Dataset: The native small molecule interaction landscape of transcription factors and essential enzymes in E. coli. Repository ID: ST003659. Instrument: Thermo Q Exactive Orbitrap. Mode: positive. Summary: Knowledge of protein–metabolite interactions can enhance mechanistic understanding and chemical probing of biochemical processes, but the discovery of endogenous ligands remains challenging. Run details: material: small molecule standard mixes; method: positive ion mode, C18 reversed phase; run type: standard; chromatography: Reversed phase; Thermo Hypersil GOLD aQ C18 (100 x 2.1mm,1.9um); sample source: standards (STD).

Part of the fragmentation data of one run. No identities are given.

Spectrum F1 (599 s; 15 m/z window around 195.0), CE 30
187.0086[100]
156.9982[50]
74.0970[40]
139.1114[27]
69.0705[26]
95.0858[21]
57.0706[21]
172.9931[21]
132.1019[21]
195.1740[18]
111.1168[17]
89.0602[16]
81.0704[16]
107.0859[16]
191.1423[15]
109.1014[14]
100.0760[14]
83.0861[13]
121.1012[13]
188.0086[12]
119.0858[12]
95.0493[11]

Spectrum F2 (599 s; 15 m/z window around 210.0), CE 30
201.0242[100]
202.9635[76]
171.0137[63]
187.0085[32]
186.9687[27]
80.9484[23]
160.9165[21]
192.9618[15]
149.0231[15]
141.0005[14]
209.1163[13]
202.0245[12]
156.9982[12]
95.0859[10]
57.0706[9]
177.9560[9]
209.1533[9]
81.0703[8]
188.9480[8]
174.9325[8]
107.0858[8]
95.0495[8]

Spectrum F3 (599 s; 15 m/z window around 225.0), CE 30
215.0398[100]
90.9771[96]
185.0294[72]
224.1278[47]
201.0242[39]
93.0702[29]
171.0135[28]
187.0087[24]
95.0494[23]
165.0545[21]
141.0001[19]
121.0648[17]
95.0857[16]
57.0706[16]
216.0408[16]
217.0194[16]
109.1012[15]
159.0131[14]
123.0802[14]
83.0859[14]
219.0460[14]
69.0705[13]

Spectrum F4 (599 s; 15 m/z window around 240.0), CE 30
58.0659[100]
237.0790[84]
123.1169[27]
81.0704[26]
223.0633[21]
57.0706[21]
238.0799[19]
226.8935[17]
201.0242[17]
231.0350[17]
95.0859[16]
91.0582[12]
239.0732[10]
171.0138[9]
237.1463[9]
69.0706[7]
208.8827[7]
84.0813[7]
107.0530[7]
67.0549[7]
109.1015[7]
90.9770[6]

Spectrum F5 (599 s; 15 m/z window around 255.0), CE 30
249.1842[100]
57.0706[44]
90.9772[39]
95.0859[39]
218.8671[38]
215.0403[36]
245.0506[29]
81.0704[26]
251.1263[25]
51.9408[25]
98.9845[24]
69.0706[24]
185.0296[23]
109.1013[22]
83.0861[22]
80.9483[21]
250.1884[21]
253.1410[20]
209.1169[18]
71.0862[17]
55.0550[17]
67.0547[17]

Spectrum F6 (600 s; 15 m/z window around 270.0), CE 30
218.8683[100]
220.8841[73]
57.0707[73]
51.9408[62]
88.0762[56]
81.0705[48]
95.0859[46]
71.0862[44]
219.8758[41]
109.1014[33]
236.8782[32]
69.0705[31]
106.0865[31]
83.0860[29]
72.9377[28]
67.9355[28]
85.1017[28]
70.0659[27]
208.8837[25]
90.9771[22]
55.0550[21]
256.2635[19]

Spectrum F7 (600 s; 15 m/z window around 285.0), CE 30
220.8840[100]
218.8684[78]
282.2783[65]
102.9484[57]
208.8833[55]
284.2947[47]
57.0707[41]
95.0859[39]
51.9408[38]
69.0705[32]
236.8784[32]
81.0704[31]
283.2583[30]
72.9377[29]
83.0860[27]
149.0230[25]
221.8841[24]
219.8729[23]
88.0762[22]
84.9381[21]
226.8945[21]
55.0550[20]

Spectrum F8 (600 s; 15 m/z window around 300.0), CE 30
218.8680[100]
90.9771[66]
220.8846[45]
57.0707[41]
226.8934[40]
236.8786[39]
268.9046[32]
80.9484[31]
95.0857[31]
219.8700[31]
208.8828[29]
254.8888[27]
51.9407[26]
109.1015[25]
81.0703[21]
69.0705[21]
295.1150[19]
71.0861[18]
282.2783[18]
123.0802[17]
88.0759[16]
293.1732[16]

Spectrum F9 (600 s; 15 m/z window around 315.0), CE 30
313.2733[100]
57.0707[65]
209.1171[44]
309.2030[43]
237.1119[38]
71.0862[33]
93.0371[32]
91.0581[29]
311.0981[28]
218.8687[27]
95.0860[26]
109.1014[26]
314.2761[21]
69.0705[21]
310.3079[21]
81.0705[21]
85.1016[21]
220.8840[19]
83.0861[17]
51.9407[16]
311.1860[16]
77.0422[16]

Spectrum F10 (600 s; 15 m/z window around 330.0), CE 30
93.0370[100]
325.2920[42]
75.0267[25]
57.0707[13]
326.2948[11]
98.9847[10]
95.0858[10]
327.0778[10]
218.8684[9]
80.9484[9]
330.3358[8]
81.0705[8]
71.0862[7]
83.0862[7]
313.2732[7]
69.0706[6]
109.1015[6]
97.1014[5]
123.1168[5]
67.0548[5]
64.9781[5]
85.1017[4]

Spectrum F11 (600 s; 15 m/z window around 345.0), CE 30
329.3230[100]
93.0371[80]
341.3046[79]
91.0579[48]
77.0423[48]
57.0706[40]
342.2637[36]
58.0659[35]
71.0862[32]
330.3253[25]
75.0267[23]
95.0860[22]
342.3080[20]
69.0706[19]
81.0703[18]
85.1017[18]
105.0735[17]
79.0215[17]
97.1015[16]
83.0860[16]
123.1168[16]
80.9484[12]

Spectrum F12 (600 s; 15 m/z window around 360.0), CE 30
353.2657[100]
354.2691[30]
93.0371[22]
57.0706[21]
80.9484[17]
341.3044[16]
81.0703[13]
355.2769[13]
95.0860[13]
90.9771[13]
71.0861[13]
109.1013[13]
69.0705[11]
358.3660[10]
123.1167[10]
64.9781[9]
83.0862[9]
85.1016[9]
266.9816[7]
67.0548[7]
107.0524[7]
97.1015[6]
